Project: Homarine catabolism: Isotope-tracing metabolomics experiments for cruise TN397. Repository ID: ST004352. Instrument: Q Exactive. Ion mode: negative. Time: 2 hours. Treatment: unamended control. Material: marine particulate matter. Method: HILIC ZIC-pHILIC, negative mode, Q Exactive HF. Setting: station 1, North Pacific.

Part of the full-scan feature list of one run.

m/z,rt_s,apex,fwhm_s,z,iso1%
61.1153,740,2.5e5,64,-,-
141.0007,740,1.1e5,50,-,-
212.9376,740,4.3e4,7,-,-
92.0495,741,1.2e5,143,-,-
82.9599,742,6.2e4,36,-,-
151.0505,742,4.5e4,15,-,-
134.9810,743,7.7e4,16,-,-
188.0574,743,4.8e4,20,-,-
122.0238,743,4.4e4,9,-,-
191.0935,743,4.0e4,6,-,-
61.0020,744,2.5e5,4,-,-
172.0098,744,5.1e4,7,-,-
214.0807,745,1.0e5,13,-,-
129.0297,745,6.9e4,190,-,-
227.0578,745,4.3e4,13,-,-
61.0062,746,4.7e4,17,-,-
94.9561,746,4.2e4,17,-,-
187.0243,747,6.5e4,11,-,-
79.0290,747,4.4e4,9,-,-
148.1124,747,4.2e4,17,-,-
124.0218,747,4.0e4,16,-,-
88.0393,748,8.9e4,12,-,-
84.0192,749,1.5e5,17,-,-
84.0444,749,4.9e4,18,-,-
174.0781,749,4.8e4,10,-,-
115.0058,749,4.6e4,10,-,-
113.0346,750,1.3e5,67,-,-
115.0027,750,6.1e4,12,-,-
228.0889,750,5.9e4,25,-,-
116.0788,750,5.3e4,19,-,-
137.0460,750,5.2e4,51,-,-
76.9869,751,3.0e5,6,-,-
115.0139,751,5.1e4,12,-,-
169.0975,751,3.7e4,6,-,-
94.0036,753,7.0e4,69,-,-
94.9560,753,5.8e4,26,-,-
214.0810,754,9.9e4,17,-,-
85.0399,754,3.9e4,7,-,-
199.1701,755,3.8e4,14,-,-
154.0615,756,4.4e4,9,-,-
122.0349,757,2.7e5,4,-,-
61.0175,759,2.8e5,11,-,-
122.0350,760,2.2e5,6,-,-
116.0344,760,5.1e4,44,-,-
121.0591,760,3.9e4,12,-,-
157.0115,762,5.7e4,35,-,-
85.0397,762,4.2e4,17,-,-
124.0507,763,2.2e5,10,-,-
156.9425,763,5.8e4,15,-,-
205.0728,763,4.4e4,12,-,-
84.0273,764,6.3e4,41,-,-
179.0569,764,6.2e4,21,-,-
165.0187,765,1.5e5,13,-,-
115.0503,765,5.5e4,13,-,-
126.0299,765,4.0e4,7,-,-
167.0569,768,5.1e4,11,-,-
158.0717,768,4.7e4,6,-,-
117.0912,769,7.3e4,15,-,-
129.0184,769,5.8e4,17,-,-
151.0618,769,5.5e4,26,-,-
115.0058,769,4.2e4,8,-,-
215.0096,769,3.8e4,9,-,-
122.0349,770,2.5e5,4,-,-
124.0506,770,2.3e5,6,-,-
157.0114,770,5.9e4,50,-,-
228.0699,770,5.6e4,52,-,-
164.0459,771,7.7e4,42,-,-
214.0811,771,9.0e4,13,-,-
147.0291,772,2.8e5,12,-,-
99.0078,773,6.4e4,11,-,-
79.0290,773,4.9e4,16,-,-
204.0888,773,4.6e4,35,-,-
211.0737,773,4.5e4,11,-,-
84.0444,773,4.5e4,16,-,-
117.9277,773,4.2e4,13,-,-
124.0259,773,3.9e4,10,-,-
150.0665,774,2.8e5,121,-,-
154.0615,774,4.6e4,12,-,-
109.9410,774,3.8e4,20,-,-
188.0574,775,4.6e4,29,-,-
130.0401,776,3.7e5,91,-,-
122.0350,776,3.7e5,8,-,-
118.0401,776,3.6e5,38,-,-
123.0554,776,3.5e5,178,-,-
90.0087,776,3.3e5,10,-,-
107.0240,776,2.8e5,58,-,-
93.0083,776,2.5e5,18,-,-
175.0620,776,2.0e5,66,-,-
121.0398,776,1.8e5,39,-,-
149.0461,776,1.6e5,15,-,-
89.0134,776,1.4e5,25,-,-
116.0245,776,1.3e5,20,-,-
160.0510,776,1.1e5,11,-,-
110.0431,776,9.0e4,43,-,-
139.0505,776,8.4e4,65,-,-
156.0560,776,5.1e4,23,-,-
151.0506,776,4.8e4,48,-,-
169.0513,776,4.7e4,8,-,-
191.0570,776,4.7e4,40,-,-
93.0448,776,4.6e4,21,-,-
228.0889,776,4.1e4,19,-,-
96.0557,777,1.8e5,106,-,-
94.0288,777,1.2e5,31,-,-
183.0672,777,7.6e4,20,-,-
178.0617,777,6.0e4,32,-,-
95.0604,777,5.5e4,46,-,-
196.0626,777,4.9e4,16,-,-
176.0825,777,4.9e4,6,-,-
122.0714,777,4.7e4,14,-,-
115.0292,777,4.5e4,14,-,-
213.0736,778,9.2e4,6,-,-
341.1093,779,4.5e4,9,-,-
227.0579,779,4.0e4,25,-,-
61.0431,780,5.0e4,7,-,-
142.0403,781,5.9e4,37,-,-
107.0492,781,4.2e4,16,-,-
66.0085,782,4.3e5,6,-,-
122.0350,782,3.2e5,10,-,-
151.0393,782,5.3e4,102,-,-
143.0356,782,4.0e4,8,-,-
80.0107,782,3.9e4,27,-,-
101.0233,785,2.3e5,196,-,-
145.0135,785,1.1e5,14,-,-
138.0188,785,9.7e4,171,-,-
214.0802,785,9.0e4,22,-,-
61.0369,785,6.7e4,7,-,-
103.0390,786,4.8e4,129,-,-
159.0302,786,4.3e4,9,-,-
61.0360,787,9.8e4,39,-,-
228.0699,787,6.5e4,31,-,-
200.0939,788,5.8e4,37,-,-
68.0243,788,5.7e4,17,-,-
93.0192,788,5.7e4,16,-,-
203.0936,788,5.1e4,32,-,-
114.0551,788,3.9e4,16,-,-
210.0594,789,1.2e5,21,-,-
61.0270,789,9.3e4,17,-,-
177.0402,789,7.2e4,14,-,-
109.9410,789,6.5e4,31,-,-
116.0789,789,3.8e4,22,-,-
100.0394,790,1.0e5,169,-,-
172.9763,790,9.0e4,123,-,-
226.9092,790,4.5e4,14,-,-
226.0543,791,2.5e5,216,-,-
256.9468,792,5.5e4,27,-,-
101.0346,795,6.8e4,83,-,-
82.9599,795,6.0e4,44,-,-
79.0290,795,4.6e4,23,-,-
122.0350,795,3.3e5,17,-,-
95.0604,795,5.0e4,17,-,-
148.0621,795,4.8e4,11,-,-
193.0729,795,4.0e4,5,-,-
87.0076,796,1.8e5,177,-,-
115.0139,796,4.5e4,52,-,-
94.9560,796,4.3e4,54,-,-
191.0569,796,3.8e4,10,-,-
183.0672,797,6.1e4,41,-,-
211.9124,797,5.9e4,5,-,-
61.0175,798,3.6e5,6,-,-
135.0303,799,5.6e4,79,-,-
112.9845,799,4.6e4,22,-,-
61.0017,802,2.1e5,8,-,-
99.0441,802,3.9e4,6,-,-
113.0234,803,5.0e4,8,-,-
175.0243,805,4.1e5,10,-,-
115.0292,805,4.6e4,6,-,-
121.0510,806,3.9e5,14,-,-
157.0513,806,3.1e5,13,-,-
107.0240,806,2.9e5,17,-,-
124.0507,806,2.8e5,65,-,-
76.9869,806,2.3e5,5,-,-
186.0780,806,2.0e5,13,-,-
137.0348,806,1.4e5,24,-,-
146.0352,806,1.1e5,11,-,-
174.0781,806,8.9e4,6,-,-
184.0624,806,8.6e4,9,-,-
202.0733,806,7.8e4,17,-,-
201.0779,806,7.5e4,4,-,-
210.0784,806,6.5e4,14,-,-
200.0940,806,6.0e4,6,-,-
188.0574,806,5.1e4,22,-,-
193.0728,806,5.1e4,6,-,-
169.0515,806,4.4e4,14,-,-
119.0354,806,4.2e4,12,-,-
171.0671,807,2.8e5,13,-,-
137.9397,807,1.4e5,83,-,-
161.0462,807,1.3e5,6,-,-
133.0398,807,1.1e5,12,-,-
119.0605,807,8.8e4,7,-,-
166.0617,807,7.5e4,9,-,-
162.0779,807,6.8e4,16,-,-
161.0826,807,6.6e4,9,-,-
158.0465,807,6.5e4,15,-,-
158.0717,807,5.8e4,17,-,-
112.0394,807,5.5e4,152,-,-
213.0894,807,5.1e4,6,-,-
191.0571,807,4.1e4,18,-,-
61.0274,808,7.6e4,17,-,-
85.0397,808,4.1e4,6,-,-
61.0270,808,9.5e4,22,-,-
61.0091,808,5.9e4,10,-,-
134.9810,809,1.3e5,68,-,-
94.0036,809,5.4e4,56,-,-
135.9442,810,3.8e5,94,-,-
133.9843,810,1.4e5,90,-,-
214.0813,810,1.1e5,31,-,-
181.0137,810,4.2e4,15,-,-
115.0027,811,7.9e4,13,-,-
178.0617,812,4.8e4,13,-,-
103.0026,813,3.4e5,10,-,-
94.9633,813,4.2e4,19,-,-
174.0667,814,5.5e4,14,-,-
82.0399,815,4.2e5,17,-,-
61.0043,815,6.7e4,8,-,-
137.0460,815,6.3e4,16,-,-
76.0029,817,8.7e4,15,-,-
151.0618,821,5.1e4,49,-,-
174.0780,821,4.7e4,16,-,-
149.9619,821,4.2e4,26,-,-
156.0560,822,5.1e4,6,-,-
152.9856,822,4.9e4,5,-,-
122.0349,826,2.4e5,6,-,-
140.9648,826,1.2e5,138,-,-
142.0402,826,4.1e4,7,-,-
94.0400,826,4.1e4,10,-,-
214.0810,829,9.8e4,16,-,-
237.1244,829,5.3e4,35,-,-
148.1124,829,4.9e4,15,-,-
95.0604,829,3.9e4,15,-,-
100.0030,830,5.7e4,37,-,-
228.0698,830,4.6e4,47,-,-
151.0506,830,4.3e4,31,-,-
191.0933,830,4.0e4,34,-,-
99.0077,831,4.0e4,8,-,-
158.0465,832,4.5e4,27,-,-
158.0716,832,3.9e4,25,-,-
115.0503,832,3.9e4,19,-,-
116.9276,833,1.9e5,51,-,-
289.0335,833,8.8e4,14,-,-
102.9876,833,3.9e4,9,-,-
179.0563,833,5.4e4,11,-,-
156.0560,833,4.5e4,9,-,-
208.9496,835,4.6e4,19,-,-
82.9599,836,5.2e4,38,-,-
183.0672,836,4.3e4,6,-,-
90.0087,837,1.9e5,17,-,-
115.0292,837,5.2e4,8,-,-
142.0403,837,5.1e4,7,-,-
174.0667,837,4.4e4,21,-,-
94.9632,837,4.4e4,36,-,-
122.0350,838,2.6e5,11,-,-
93.0083,838,2.1e5,14,-,-
216.0891,838,4.4e4,19,-,-
200.0940,841,4.1e4,34,-,-
96.9838,842,3.9e4,15,-,-
76.9902,844,2.9e5,166,-,-
178.0617,845,4.4e4,19,-,-
256.9468,846,5.6e4,40,-,-
179.0569,846,4.4e4,5,-,-
227.0577,846,4.1e4,7,-,-
61.0175,846,3.2e5,6,-,-
61.0270,846,8.2e4,40,-,-
214.0791,846,6.0e4,10,-,-
115.0139,846,4.2e4,25,-,-
122.0350,847,2.9e5,9,-,-
66.0085,847,2.2e5,7,-,-
76.9869,847,1.7e5,5,-,-
134.9810,847,1.5e5,60,-,-
138.0664,847,1.3e5,22,-,-
111.0190,847,1.2e5,16,-,-
140.0457,847,8.9e4,15,-,-
173.0463,847,7.2e4,8,-,-
84.0273,847,6.7e4,10,-,-
150.0301,847,6.3e4,11,-,-
183.0671,847,5.5e4,9,-,-
174.0667,847,5.4e4,6,-,-
164.0824,847,4.9e4,34,-,-
116.0344,847,4.6e4,50,-,-
151.0618,847,4.5e4,19,-,-
174.0781,847,4.4e4,8,-,-
201.0780,847,4.3e4,21,-,-
99.0441,847,4.1e4,18,-,-
203.0934,847,4.1e4,9,-,-
142.0403,847,4.0e4,6,-,-
107.0241,848,2.5e5,12,-,-
110.0431,848,8.8e4,17,-,-
148.9611,849,2.4e5,128,-,-
156.9424,849,5.5e4,103,-,-
135.9701,849,4.8e4,19,-,-
210.0785,849,4.5e4,21,-,-
190.9744,851,1.6e5,89,-,-
192.9721,851,7.6e4,79,-,-
208.9497,852,4.1e4,9,-,-
206.9522,854,1.3e5,79,-,-
214.0806,857,1.0e5,30,-,-
191.9752,857,7.4e4,33,-,-
149.9620,857,4.4e4,7,-,-
146.0545,857,4.3e4,16,-,-
183.0672,857,4.2e4,17,-,-
225.0892,857,3.8e4,21,-,-
211.9120,858,4.3e4,12,-,-
61.0431,858,4.3e4,11,-,-
84.0273,859,4.5e4,14,-,-
85.0396,859,3.8e4,9,-,-
93.0003,860,6.6e4,91,-,-
184.0624,860,4.8e4,16,-,-
191.0934,860,4.1e4,7,-,-
93.0194,860,4.1e4,13,-,-
200.9860,861,8.1e4,11,-,-
126.0300,861,3.8e4,9,-,-
158.0465,863,4.1e4,9,-,-
75.9935,864,2.9e5,146,-,-
93.0083,864,1.8e5,15,-,-
84.0192,864,1.1e5,14,-,-
185.0827,864,4.7e4,45,-,-
152.9703,864,3.8e4,19,-,-
133.9843,866,1.3e5,32,-,-
61.0174,867,3.1e5,4,-,-
112.0394,867,5.8e4,16,-,-
132.0194,871,3.9e4,16,-,-
116.9276,871,1.7e5,6,-,-
108.0386,871,6.2e4,19,-,-
151.0393,871,4.8e4,24,-,-
99.0189,873,1.8e5,21,-,-
101.0597,874,2.5e5,216,-,-
75.0076,876,3.4e5,217,-,-
118.9410,876,3.3e5,4,-,-
138.9368,876,3.2e5,5,-,-
218.8935,878,2.9e5,4,-,-
198.9189,880,3.9e5,5,-,-
294.8908,881,4.1e5,10,-,-
226.9120,881,3.9e5,19,-,-
124.0439,881,3.5e5,6,-,-
81.9520,883,3.4e5,12,-,-
96.8884,887,4.0e5,12,-,-
96.9344,887,3.5e5,8,-,-
138.9368,888,3.4e5,25,-,-
89.0234,890,3.5e5,15,-,-
232.8744,890,3.5e5,15,-,-
101.0597,896,3.8e5,30,-,-
61.0270,896,2.2e5,8,-,-
66.0086,898,4.0e5,8,-,-
218.8937,898,2.5e5,13,-,-
69.0083,898,2.2e5,12,-,-
95.9791,899,1.6e5,68,-,-
122.0350,900,4.0e5,16,-,-
138.0665,900,2.1e5,11,-,-
84.0192,900,1.8e5,6,-,-
121.0510,901,3.7e5,9,-,-
159.0669,901,3.5e5,6,-,-
96.7126,901,2.0e5,6,-,-
133.0399,901,1.2e5,12,-,-
129.0548,901,9.7e4,10,-,-
124.0507,901,2.7e5,34,-,-
214.0802,906,1.1e5,34,-,-
103.9978,906,9.7e4,10,-,-
283.2647,906,8.4e4,27,-,-
166.0537,907,1.4e5,143,-,-
133.0510,909,2.6e5,21,-,-
99.0077,909,4.6e4,7,-,-
80.0107,909,3.9e4,8,-,-
93.0003,910,7.0e4,14,-,-
176.9321,910,6.7e4,60,-,-
184.9758,910,5.2e4,8,-,-
61.0175,912,3.3e5,12,-,-
191.0193,912,6.8e4,8,-,-
76.9869,913,4.2e5,5,-,-
65.9974,913,2.8e5,12,-,-
61.1153,914,1.9e5,16,-,-
115.0139,914,4.7e4,34,-,-
122.0350,915,2.6e5,6,-,-
128.9671,915,1.2e5,17,-,-
126.0299,915,4.9e4,17,-,-
256.8771,916,4.6e4,32,-,-
211.9125,916,4.4e4,9,-,-
85.0396,916,4.0e4,7,-,-
213.0876,916,4.1e4,8,-,-
99.0077,918,4.8e4,9,-,-
97.9721,921,4.7e4,34,-,-
82.9599,922,4.5e4,74,-,-
214.0814,923,6.9e4,8,-,-
96.0193,923,4.2e4,45,-,-
84.0444,923,3.9e4,14,-,-
151.0393,924,4.5e4,38,-,-
132.0194,924,4.3e4,18,-,-
124.0506,925,2.1e5,8,-,-
147.0306,925,4.0e4,7,-,-
121.0591,925,3.9e4,10,-,-
149.0543,927,4.0e4,11,-,-
189.0402,928,3.8e4,8,-,-
61.0016,930,2.1e5,5,-,-
116.0343,932,5.7e4,10,-,-
115.0503,932,5.5e4,84,-,-
99.0077,933,4.0e4,10,-,-
93.0448,934,4.2e4,34,-,-
143.0354,934,3.9e4,5,-,-
205.0729,935,4.5e4,12,-,-
228.0889,936,5.2e4,32,-,-
214.0815,937,7.2e4,6,-,-
176.0824,937,4.3e4,10,-,-
